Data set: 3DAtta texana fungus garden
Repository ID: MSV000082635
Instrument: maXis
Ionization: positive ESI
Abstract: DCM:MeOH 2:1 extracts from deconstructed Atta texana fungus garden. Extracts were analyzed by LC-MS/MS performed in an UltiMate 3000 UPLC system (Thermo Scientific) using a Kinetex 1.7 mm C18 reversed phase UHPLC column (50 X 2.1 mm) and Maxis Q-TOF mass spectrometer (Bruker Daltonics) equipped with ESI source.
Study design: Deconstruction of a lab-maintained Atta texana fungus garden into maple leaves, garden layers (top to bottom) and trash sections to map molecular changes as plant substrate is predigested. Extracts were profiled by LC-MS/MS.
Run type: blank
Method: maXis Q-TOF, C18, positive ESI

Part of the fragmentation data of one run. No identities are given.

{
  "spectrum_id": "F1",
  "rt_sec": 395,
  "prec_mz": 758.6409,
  "peakList": [[125.1072, 4], [165.1430, 4], [184.0921, 100], [185.0977, 5], [573.5379, 11], [575.5600, 10], [577.5681, 3], [755.5795, 8], [756.5959, 5], [758.6353, 5]]
}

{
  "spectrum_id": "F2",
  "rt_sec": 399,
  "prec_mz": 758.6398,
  "peakList": [[176.0968, 4], [184.0913, 100], [185.0971, 7], [251.1526, 5], [529.4046, 4], [573.5432, 16], [574.5452, 9], [575.5581, 18], [576.5666, 4], [758.6376, 7]]
}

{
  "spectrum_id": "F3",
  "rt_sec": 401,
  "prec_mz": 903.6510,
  "peakList": [[537.3019, 17], [538.3073, 20], [539.3094, 22], [565.3072, 36], [566.3026, 17], [607.3171, 19], [625.3300, 100], [626.3275, 24], [885.6296, 15], [903.6497, 95]]
}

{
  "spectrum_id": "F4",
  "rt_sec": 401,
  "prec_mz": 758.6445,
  "peakList": [[125.0149, 3], [184.0919, 100], [185.0962, 6], [315.2253, 3], [401.3222, 3], [573.5479, 18], [574.5445, 6], [575.5519, 13], [576.5578, 4], [755.5724, 5]]
}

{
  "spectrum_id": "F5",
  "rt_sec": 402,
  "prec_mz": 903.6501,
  "peakList": [[521.3088, 28], [537.3033, 16], [538.3070, 55], [539.3149, 24], [565.2997, 24], [607.3102, 15], [625.3246, 100], [626.3280, 24], [885.6317, 29], [903.6429, 98]]
}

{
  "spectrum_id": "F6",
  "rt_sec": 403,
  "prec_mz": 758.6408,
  "peakList": [[107.0950, 4], [161.1488, 4], [184.0930, 100], [185.0974, 7], [350.3022, 4], [573.5471, 18], [574.5481, 9], [575.5553, 12], [755.5796, 5], [758.6430, 7]]
}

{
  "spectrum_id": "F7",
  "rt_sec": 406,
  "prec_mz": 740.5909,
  "peakList": [[184.0975, 32], [263.2543, 15], [273.1740, 14], [337.3049, 14], [587.9854, 14], [599.5634, 100], [600.5651, 34], [737.3926, 14], [738.6072, 17], [740.5969, 16]]
}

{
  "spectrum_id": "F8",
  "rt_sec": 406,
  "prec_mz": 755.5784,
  "peakList": [[171.1365, 4], [184.0919, 100], [185.1004, 4], [233.1338, 4], [251.1555, 4], [573.5443, 13], [574.5665, 4], [622.0898, 5], [753.5754, 12], [755.5790, 10]]
}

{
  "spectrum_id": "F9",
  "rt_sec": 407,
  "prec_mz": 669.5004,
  "peakList": [[95.0600, 10], [105.0814, 9], [107.0970, 20], [309.1858, 8], [387.2892, 10], [573.5397, 17], [575.5615, 9], [622.0875, 100], [623.0903, 14], [669.4949, 10]]
}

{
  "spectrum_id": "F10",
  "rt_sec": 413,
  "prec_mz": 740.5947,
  "peakList": [[135.1333, 13], [184.0917, 24], [263.2602, 24], [337.3066, 14], [351.1913, 10], [400.2944, 11], [599.5619, 100], [600.5634, 27], [601.5743, 11], [621.4753, 11]]
}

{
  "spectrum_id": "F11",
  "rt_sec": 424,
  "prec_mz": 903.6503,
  "peakList": [[503.2949, 14], [537.3008, 31], [538.3110, 35], [539.3195, 12], [565.2951, 29], [607.3226, 19], [625.3283, 100], [626.3337, 33], [885.6345, 23], [903.6491, 88]]
}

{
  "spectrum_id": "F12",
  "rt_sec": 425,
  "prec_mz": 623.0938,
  "peakList": [[331.9885, 10], [394.0122, 17], [414.0192, 13], [416.0157, 10], [456.0330, 20], [476.0436, 19], [478.0355, 31], [540.0602, 95], [558.0714, 25], [623.0937, 100]]
}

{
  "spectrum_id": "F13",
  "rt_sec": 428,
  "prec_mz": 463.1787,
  "peakList": [[167.0730, 8], [207.0469, 10], [209.0305, 11], [223.0882, 46], [224.0866, 11], [225.0671, 64], [226.0691, 12], [281.0797, 19], [299.0925, 100], [300.0933, 23]]
}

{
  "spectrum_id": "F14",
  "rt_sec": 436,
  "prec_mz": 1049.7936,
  "peakList": [[147.1336, 19], [178.1163, 15], [189.1054, 17], [249.1860, 16], [357.2404, 15], [429.3063, 23], [549.4092, 15], [1045.7170, 16], [1047.7694, 31], [1049.7870, 100]]
}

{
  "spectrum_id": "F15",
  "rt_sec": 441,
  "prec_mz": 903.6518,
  "peakList": [[503.2909, 16], [537.3012, 24], [538.3102, 38], [565.3016, 29], [566.3047, 16], [607.3140, 21], [625.3277, 100], [626.3297, 44], [885.6376, 18], [903.6515, 89]]
}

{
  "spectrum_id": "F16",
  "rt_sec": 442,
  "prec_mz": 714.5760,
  "peakList": [[264.2962, 42], [282.3107, 56], [296.3242, 30], [314.3383, 36], [573.5400, 100], [574.5432, 28], [599.5573, 49], [600.5619, 33], [696.7192, 36], [697.7110, 26]]
}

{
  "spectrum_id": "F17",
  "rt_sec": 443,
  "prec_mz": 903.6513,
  "peakList": [[537.3035, 33], [538.3076, 49], [565.2970, 32], [566.3048, 19], [607.3133, 17], [625.3260, 100], [626.3289, 42], [885.6377, 22], [886.6475, 16], [903.6496, 86]]
}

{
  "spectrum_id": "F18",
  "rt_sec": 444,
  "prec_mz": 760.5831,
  "peakList": [[125.0134, 3], [184.0932, 100], [185.0973, 8], [263.2638, 4], [573.5471, 7], [574.5433, 4], [575.5629, 44], [576.5641, 18], [577.5703, 4], [758.6423, 8]]
}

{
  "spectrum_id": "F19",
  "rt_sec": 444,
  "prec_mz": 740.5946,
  "peakList": [[159.1324, 12], [161.1461, 13], [184.0894, 34], [263.2581, 16], [306.3045, 16], [599.5634, 100], [600.5638, 42], [601.5638, 30], [737.5673, 18], [738.5964, 15]]
}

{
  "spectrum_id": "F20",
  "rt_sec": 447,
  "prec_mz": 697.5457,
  "peakList": [[135.1331, 18], [161.1470, 23], [175.1685, 19], [251.1535, 18], [263.2613, 36], [599.5631, 100], [600.5695, 19], [601.5716, 21], [694.5214, 18], [695.5295, 23]]
}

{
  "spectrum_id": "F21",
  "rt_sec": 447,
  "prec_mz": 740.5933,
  "peakList": [[105.0820, 11], [184.0924, 24], [251.1512, 22], [263.2639, 18], [319.2292, 14], [551.5519, 13], [599.5612, 100], [600.5688, 51], [601.5746, 11], [736.7118, 12]]
}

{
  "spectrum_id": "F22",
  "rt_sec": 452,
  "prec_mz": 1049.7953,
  "peakList": [[217.1426, 20], [229.1420, 21], [297.2093, 19], [331.2158, 15], [355.2623, 17], [385.2706, 21], [413.3106, 34], [513.3651, 23], [1047.7606, 29], [1049.7896, 100]]
}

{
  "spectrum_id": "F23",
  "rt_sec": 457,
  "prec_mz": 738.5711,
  "peakList": [[120.9797, 30], [164.0247, 84], [575.5770, 35], [597.5423, 71], [598.5472, 40], [599.5599, 100], [600.5615, 39], [695.5383, 25], [736.7177, 29], [738.5775, 50]]
}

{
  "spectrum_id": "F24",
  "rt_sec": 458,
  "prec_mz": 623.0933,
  "peakList": [[394.0101, 19], [414.0166, 16], [416.0131, 13], [456.0361, 14], [476.0387, 18], [478.0362, 31], [540.0583, 89], [541.0634, 10], [558.0712, 26], [623.0945, 100]]
}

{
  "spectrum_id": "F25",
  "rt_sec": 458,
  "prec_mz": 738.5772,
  "peakList": [[120.9808, 76], [164.0266, 100], [263.2654, 27], [575.5576, 53], [597.5439, 82], [599.5590, 100], [600.5664, 29], [695.5219, 49], [736.7132, 60], [738.5758, 59]]
}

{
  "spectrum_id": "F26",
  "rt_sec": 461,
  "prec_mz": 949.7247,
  "peakList": [[107.0955, 23], [159.1307, 19], [229.1456, 18], [245.1820, 17], [261.1722, 22], [359.2543, 21], [413.3069, 19], [549.4585, 19], [947.7106, 25], [949.7248, 100]]
}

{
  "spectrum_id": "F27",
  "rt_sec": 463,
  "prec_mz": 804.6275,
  "peakList": [[147.0007, 39], [184.0922, 51], [599.5656, 39], [600.5638, 14], [621.5507, 100], [622.5496, 38], [717.5142, 23], [745.5476, 45], [746.5491, 17], [804.6344, 56]]
}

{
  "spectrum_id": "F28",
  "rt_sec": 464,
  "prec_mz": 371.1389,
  "peakList": [[167.0721, 17], [169.0456, 13], [225.0693, 17], [267.0264, 69], [269.0047, 57], [270.0056, 17], [285.0390, 100], [286.0391, 43], [299.0923, 38], [303.0536, 33]]
}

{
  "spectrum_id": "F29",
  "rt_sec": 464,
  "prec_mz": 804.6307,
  "peakList": [[119.1003, 15], [146.9972, 100], [184.0927, 60], [599.5567, 26], [621.5450, 89], [622.5516, 28], [623.5574, 16], [745.5487, 55], [746.5488, 32], [804.6262, 63]]
}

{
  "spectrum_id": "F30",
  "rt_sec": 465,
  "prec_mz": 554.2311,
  "peakList": [[223.0870, 72], [224.0888, 19], [225.0677, 76], [226.0691, 24], [285.0373, 89], [299.0922, 92], [300.0947, 17], [301.0944, 19], [355.1078, 100], [356.1070, 31]]
}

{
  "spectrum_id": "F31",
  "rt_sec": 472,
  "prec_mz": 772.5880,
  "peakList": [[121.1138, 11], [133.1174, 9], [161.1520, 17], [184.0913, 100], [185.0982, 9], [317.2767, 13], [392.2246, 15], [587.5609, 12], [597.5453, 38], [598.5554, 22]]
}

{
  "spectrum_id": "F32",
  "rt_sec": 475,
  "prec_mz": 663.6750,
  "peakList": [[119.0983, 23], [149.1474, 21], [161.1492, 23], [189.1855, 35], [191.1990, 48], [203.2002, 26], [217.2213, 22], [407.4096, 32], [408.4130, 21], [622.0931, 100]]
}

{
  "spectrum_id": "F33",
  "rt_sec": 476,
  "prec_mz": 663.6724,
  "peakList": [[97.1104, 23], [109.1154, 27], [135.1319, 27], [189.1845, 53], [191.2001, 67], [203.2013, 33], [245.2554, 25], [407.4106, 28], [622.0971, 100], [661.5680, 30]]
}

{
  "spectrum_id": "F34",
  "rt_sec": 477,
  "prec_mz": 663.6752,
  "peakList": [[119.0974, 40], [135.1322, 36], [147.1306, 24], [149.1478, 26], [190.1898, 24], [191.2000, 74], [203.2034, 40], [407.4091, 33], [622.0899, 100], [661.5648, 32]]
}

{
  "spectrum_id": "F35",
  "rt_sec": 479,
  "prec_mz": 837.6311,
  "peakList": [[95.0982, 16], [107.0973, 14], [175.1309, 23], [191.1252, 13], [251.1479, 12], [573.5530, 20], [574.5435, 16], [575.5587, 100], [576.5698, 45], [819.6288, 12]]
}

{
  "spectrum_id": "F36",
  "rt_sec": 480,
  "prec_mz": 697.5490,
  "peakList": [[95.0977, 19], [107.1013, 20], [121.1129, 17], [133.1132, 21], [135.1363, 18], [191.1969, 17], [263.2673, 40], [337.3000, 22], [599.5610, 100], [600.5695, 45]]
}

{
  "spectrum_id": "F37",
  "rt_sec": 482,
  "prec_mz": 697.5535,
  "peakList": [[107.0988, 18], [133.1174, 14], [155.0252, 15], [173.1554, 16], [337.3025, 26], [403.1552, 16], [438.3877, 18], [597.5462, 21], [599.5630, 100], [600.5716, 31]]
}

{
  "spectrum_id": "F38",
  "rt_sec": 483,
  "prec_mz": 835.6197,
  "peakList": [[109.1167, 14], [147.1364, 10], [151.1307, 10], [239.2571, 12], [313.3105, 10], [561.5420, 10], [573.5355, 26], [575.5597, 100], [576.5568, 20], [577.5732, 15]]
}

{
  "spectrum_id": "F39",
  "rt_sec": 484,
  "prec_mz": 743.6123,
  "peakList": [[135.1333, 11], [161.1479, 10], [184.0959, 19], [263.2662, 10], [308.3313, 9], [337.3117, 11], [599.5610, 32], [601.5754, 100], [602.5834, 34], [603.5893, 26]]
}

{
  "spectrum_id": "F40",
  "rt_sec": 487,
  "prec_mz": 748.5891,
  "peakList": [[121.1171, 23], [131.1005, 23], [135.1307, 34], [147.1351, 27], [184.0906, 28], [392.2253, 31], [561.5362, 26], [573.5435, 100], [574.5535, 25], [746.6326, 22]]
}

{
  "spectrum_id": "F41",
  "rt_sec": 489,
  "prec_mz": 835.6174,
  "peakList": [[121.1137, 12], [263.2715, 7], [313.3055, 12], [337.3084, 7], [573.5355, 23], [575.5621, 100], [576.5654, 35], [577.5626, 8], [601.5804, 7], [833.6686, 8]]
}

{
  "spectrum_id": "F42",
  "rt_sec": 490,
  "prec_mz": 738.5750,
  "peakList": [[120.9794, 42], [164.0263, 100], [575.5575, 39], [576.5622, 18], [597.5473, 37], [599.5565, 27], [601.5778, 70], [695.5216, 24], [696.5319, 20], [738.5744, 43]]
}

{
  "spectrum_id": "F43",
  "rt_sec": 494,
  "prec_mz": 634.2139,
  "peakList": [[224.0903, 15], [225.0851, 21], [227.0630, 14], [287.0367, 25], [355.1103, 14], [356.1051, 27], [357.1051, 28], [358.1037, 25], [361.0652, 16], [634.2114, 100]]
}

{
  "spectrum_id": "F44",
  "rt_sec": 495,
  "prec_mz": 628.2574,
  "peakList": [[167.0730, 15], [223.0874, 60], [225.0670, 41], [281.0799, 17], [285.0392, 52], [299.0919, 48], [300.0941, 23], [355.1051, 100], [356.1065, 28], [359.0648, 26]]
}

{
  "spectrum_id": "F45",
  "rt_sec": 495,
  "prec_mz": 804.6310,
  "peakList": [[146.9985, 60], [184.0940, 53], [575.5618, 17], [599.5694, 21], [621.5422, 100], [622.5446, 45], [717.5115, 20], [745.5430, 35], [746.5547, 29], [804.6353, 69]]
}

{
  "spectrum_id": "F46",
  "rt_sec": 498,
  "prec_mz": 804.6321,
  "peakList": [[146.9970, 99], [184.0935, 41], [575.5561, 21], [599.5652, 46], [621.5468, 90], [622.5548, 35], [717.5196, 20], [745.5479, 59], [746.5481, 31], [804.6265, 100]]
}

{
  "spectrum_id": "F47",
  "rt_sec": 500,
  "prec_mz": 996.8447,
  "peakList": [[105.0816, 35], [119.0983, 40], [121.1128, 100], [133.1193, 48], [135.1329, 34], [147.1335, 39], [159.1339, 46], [173.1559, 33], [185.1523, 39], [345.2418, 34]]
}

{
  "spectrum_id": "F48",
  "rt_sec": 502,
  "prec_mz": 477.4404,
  "peakList": [[95.0602, 5], [119.0964, 4], [123.0933, 4], [133.1101, 5], [180.0826, 4], [189.1449, 5], [213.1899, 5], [421.4419, 4], [475.4235, 4], [477.4394, 100]]
}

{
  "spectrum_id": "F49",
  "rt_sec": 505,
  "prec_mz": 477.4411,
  "peakList": [[107.0913, 3], [109.1211, 4], [119.1002, 5], [181.1096, 4], [203.1299, 4], [225.0642, 6], [245.2553, 4], [431.3853, 4], [459.4252, 7], [477.4419, 100]]
}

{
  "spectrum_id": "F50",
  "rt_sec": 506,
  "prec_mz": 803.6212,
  "peakList": [[146.9985, 10], [184.0919, 12], [301.1715, 13], [413.3081, 100], [414.3131, 21], [575.5620, 9], [599.5638, 10], [621.5489, 11], [622.5409, 9], [745.5524, 12]]
}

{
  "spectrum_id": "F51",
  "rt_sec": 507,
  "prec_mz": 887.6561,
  "peakList": [[531.2940, 17], [559.2935, 10], [591.3192, 100], [592.3194, 31], [593.3197, 8], [608.3193, 9], [609.3288, 41], [610.3384, 15], [869.6454, 8], [887.6595, 19]]
}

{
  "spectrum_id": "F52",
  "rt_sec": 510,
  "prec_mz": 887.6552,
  "peakList": [[531.2942, 13], [559.2911, 7], [591.3188, 100], [592.3221, 40], [593.3263, 9], [608.3256, 11], [609.3304, 54], [610.3320, 20], [869.6493, 7], [887.6550, 22]]
}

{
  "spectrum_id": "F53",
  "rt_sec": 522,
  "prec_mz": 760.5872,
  "peakList": [[95.0968, 4], [184.0930, 49], [239.2617, 10], [263.2670, 6], [313.3038, 5], [350.3048, 7], [575.5609, 100], [576.5638, 39], [577.5709, 8], [758.6425, 5]]
}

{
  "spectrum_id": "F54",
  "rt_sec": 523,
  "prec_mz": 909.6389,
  "peakList": [[145.1168, 17], [537.2820, 38], [538.2861, 12], [555.2954, 26], [581.2742, 17], [587.3198, 18], [613.3041, 23], [631.3143, 100], [632.3205, 38], [909.6382, 88]]
}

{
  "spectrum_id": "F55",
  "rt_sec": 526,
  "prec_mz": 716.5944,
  "peakList": [[95.0969, 6], [263.2664, 7], [306.3120, 7], [313.3014, 8], [337.3113, 7], [575.5585, 100], [576.5605, 37], [577.5674, 6], [599.5633, 16], [701.6558, 12]]
}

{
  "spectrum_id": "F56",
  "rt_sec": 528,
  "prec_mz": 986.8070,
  "peakList": [[147.1313, 53], [149.1459, 54], [159.1332, 47], [173.1493, 42], [177.1116, 47], [245.1790, 56], [357.2784, 41], [481.3732, 47], [983.7888, 100], [984.7931, 78]]
}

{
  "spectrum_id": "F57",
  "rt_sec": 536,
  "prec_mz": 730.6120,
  "peakList": [[111.0928, 14], [121.1125, 16], [125.1127, 16], [175.1638, 18], [189.1774, 14], [239.2629, 14], [253.2778, 15], [403.2934, 16], [589.5818, 100], [590.5799, 46]]
}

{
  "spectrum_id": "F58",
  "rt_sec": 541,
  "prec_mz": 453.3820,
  "peakList": [[109.1126, 9], [125.1129, 10], [135.1291, 13], [187.0257, 10], [187.0575, 100], [188.0632, 17], [188.1038, 13], [205.0740, 9], [211.1704, 10], [453.3812, 52]]
}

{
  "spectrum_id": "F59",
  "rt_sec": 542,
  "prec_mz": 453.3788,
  "peakList": [[107.0985, 12], [149.0751, 9], [163.1678, 9], [183.1340, 7], [187.0572, 100], [188.0592, 11], [189.1081, 8], [223.1072, 11], [239.1906, 12], [276.1946, 8]]
}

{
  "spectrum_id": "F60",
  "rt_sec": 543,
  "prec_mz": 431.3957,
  "peakList": [[151.0882, 25], [165.0715, 26], [165.1104, 79], [167.0894, 100], [177.1138, 36], [191.1261, 38], [193.1017, 21], [205.1428, 32], [221.1396, 21], [431.3988, 22]]
}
